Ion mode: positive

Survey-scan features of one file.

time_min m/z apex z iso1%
1.16 190.949 4.5e1 - -
1.17 322.965 1.3e2 - -
1.17 398.981 7.9e1 - -
1.17 336.964 6.9e1 - -
1.17 187.976 5.8e1 - -
1.18 396.983 1.6e2 - -
1.18 277.967 9.4e1 - -
1.18 238.948 6.1e1 - -
1.18 334.960 5.2e1 - -
1.18 368.971 5.1e1 - -
1.18 252.960 4.3e1 - -
1.18 236.952 1.3e2 - -
1.18 366.972 9.5e1 - -
1.18 182.971 8.8e1 - -
1.18 157.012 4.7e1 - -
1.18 448.841 4.4e1 - -
1.19 308.969 6.2e1 - -
1.22 113.963 5.5e1 - -
1.23 141.015 1.8e2 - -
1.23 129.017 6.1e1 - -
1.24 408.981 1.1e2 - -
1.24 406.974 7.6e1 - -
1.24 281.046 6.8e1 - -
1.24 275.969 4.8e1 - -
1.24 223.061 4.4e1 - -
1.25 271.967 1.3e2 - -
1.25 278.959 7.3e1 - -
1.26 147.939 5.3e1 - -
1.27 139.986 6.6e1 - -
1.28 114.956 8.4e1 - -
1.28 227.979 4.8e1 - -
1.28 317.969 4.2e1 - -
1.29 158.962 7.6e1 - -
1.29 326.977 6.2e1 - -
1.30 477.950 1.9e2 - -
1.30 182.027 1.7e2 - -
1.30 704.007 1.5e2 - -
1.30 356.149 1.2e2 - -
1.30 720.022 1.1e2 - -
1.30 297.078 9.6e1 - -
1.30 686.003 9.3e1 - -
1.30 118.032 5.0e1 - -
1.30 132.046 4.5e1 - -
1.31 277.026 1.5e2 - -
1.31 396.989 9.1e1 - -
1.31 130.084 7.6e1 - -
1.31 243.971 6.6e1 - -
1.31 124.038 6.1e1 - -
1.31 252.980 4.5e1 - -
1.31 189.036 4.4e1 - -
1.32 718.026 9.7e1 - -
1.32 261.053 7.4e1 - -
1.32 340.996 4.8e1 - -
1.34 101.964 1.2e2 - -
1.34 158.959 7.8e1 - -
1.34 231.969 4.5e1 - -
1.34 128.950 4.7e1 - -
1.35 186.975 1.3e2 - -
1.35 139.984 6.8e1 - -
1.36 154.965 5.6e1 - -
1.38 115.963 1.2e2 - -
1.38 133.030 8.0e1 - -
1.39 142.989 6.9e1 - -
1.40 113.964 5.8e1 - -
1.40 117.960 7.1e1 - -
1.40 330.111 6.8e1 - -
1.40 287.970 5.0e1 - -
1.41 150.056 1.6e2 - -
1.41 139.987 7.7e1 - -
1.43 158.962 8.7e1 - -
1.43 440.977 6.3e1 - -
1.43 100.506 4.5e1 - -
1.44 340.077 1.3e2 - -
1.44 291.966 8.8e1 - -
1.45 233.053 8.7e1 - -
1.45 147.939 5.4e1 - -
1.45 162.019 5.1e1 - -
1.45 308.509 4.9e1 - -
1.45 233.056 8.5e1 - -
1.45 251.065 5.5e1 - -
1.46 289.974 1.7e2 - -
1.46 745.131 7.2e1 1 42
1.46 123.053 6.3e1 - -
1.47 664.104 9.3e1 - -
1.47 442.974 5.2e1 - -
1.47 154.964 4.8e1 - -
1.48 454.994 6.7e1 - -
1.48 138.998 4.5e1 - -
1.48 542.065 4.4e1 - -
1.49 440.975 1.5e2 - -
1.49 129.018 7.7e1 - -
1.49 442.966 6.1e1 - -
1.49 117.963 5.8e1 - -
1.49 437.966 4.8e1 - -
1.50 437.960 4.9e1 - -
1.50 438.969 4.6e1 - -
1.52 683.997 1.0e2 1 53
1.52 445.974 4.4e1 - -
1.53 689.993 8.0e1 - -
1.53 643.016 4.4e1 - -
1.54 682.983 1.3e2 - -
1.54 700.018 1.1e2 - -
1.54 733.039 8.0e1 - -
1.54 445.983 5.3e1 - -
1.55 130.039 1.2e2 - -
1.55 686.995 1.0e2 - -
1.55 277.027 1.0e2 - -
1.55 461.018 8.6e1 - -
1.55 129.033 8.3e1 - -
1.55 1060.898 6.7e1 - -
1.55 145.047 6.7e1 - -
1.55 476.993 6.3e1 - -
1.55 275.996 5.7e1 - -
1.55 458.007 4.7e1 - -
1.55 797.137 4.5e1 - -
1.55 720.012 4.3e1 - -
1.56 178.033 1.7e2 - -
1.56 461.998 1.6e2 - -
1.56 689.002 1.4e2 1 58
1.56 443.986 1.1e2 - -
1.56 795.136 1.1e2 - -
1.56 128.051 9.7e1 - -
1.56 253.957 9.1e1 - -
1.56 465.961 8.9e1 - -
1.56 394.003 8.7e1 - -
1.56 446.996 8.4e1 - -
1.56 730.038 8.2e1 - -
1.56 463.972 8.1e1 - -
1.56 1056.893 7.8e1 1 83
1.56 464.960 7.3e1 - -
1.56 656.014 7.2e1 - -
1.56 966.971 6.9e1 - -
1.56 768.961 5.4e1 - -
1.56 925.994 5.3e1 - -
1.56 704.004 4.7e1 - -
1.56 770.945 4.6e1 1 64
1.56 658.017 4.6e1 - -
1.56 251.962 1.7e2 - -
1.56 853.050 1.6e2 1 37
1.56 292.988 1.3e2 - -
1.56 467.959 1.3e2 - -
1.56 1423.978 1.2e2 - -
1.56 1425.984 1.2e2 1 62
1.56 132.046 1.2e2 - -
1.56 438.048 9.7e1 - -
1.56 380.073 9.5e1 - -
1.56 465.969 9.3e1 - -
1.56 702.014 7.3e1 - -
1.56 486.970 7.0e1 - -
1.56 393.998 6.8e1 - -
1.56 499.962 6.8e1 - -
1.56 463.979 6.7e1 - -
1.56 466.959 6.3e1 - -
1.56 490.962 6.0e1 - -
1.56 469.965 5.6e1 - -
1.56 297.948 5.1e1 - -
1.56 407.007 4.8e1 - -
1.56 674.017 4.3e1 - -
1.57 734.029 1.7e2 1 45
1.57 948.041 1.3e2 1 38
1.57 637.020 1.2e2 1 46
1.57 325.070 1.0e2 - -
1.57 532.970 9.6e1 1 35
1.57 951.017 8.0e1 1 64
1.57 1058.907 7.7e1 - -
1.57 1054.890 6.8e1 1 100
1.57 489.986 6.0e1 - -
1.57 636.010 5.5e1 - -
1.57 744.915 4.8e1 - -
1.57 1421.975 4.6e1 1 67
1.57 1052.899 4.3e1 - -
1.58 972.962 1.5e2 1 33
1.58 412.009 1.4e2 - -
1.58 294.979 9.4e1 - -
1.58 413.004 8.6e1 - -
1.58 718.017 8.0e1 - -
1.58 114.038 5.3e1 - -
1.58 707.994 5.3e1 - -
1.58 180.027 4.6e1 - -
1.59 954.994 1.2e2 1 21
1.60 277.024 9.2e1 - -
1.60 331.914 5.5e1 - -
1.60 409.003 5.0e1 - -
1.62 281.048 5.2e1 - -
1.63 130.047 8.6e1 - -
1.63 263.010 4.8e1 - -
1.63 298.085 4.4e1 - -
1.64 453.845 6.8e1 - -
1.64 455.838 6.7e1 - -
1.64 456.842 5.7e1 - -
1.64 147.935 5.4e1 - -
1.65 231.971 8.8e1 - -
1.66 224.969 1.0e2 1 23
1.66 450.843 6.9e1 - -
1.66 340.999 6.4e1 - -
1.66 454.839 6.0e1 - -
1.67 154.965 4.9e1 - -
1.67 326.963 1.7e2 - -
1.67 211.961 1.5e2 - -
1.67 252.969 1.2e2 - -
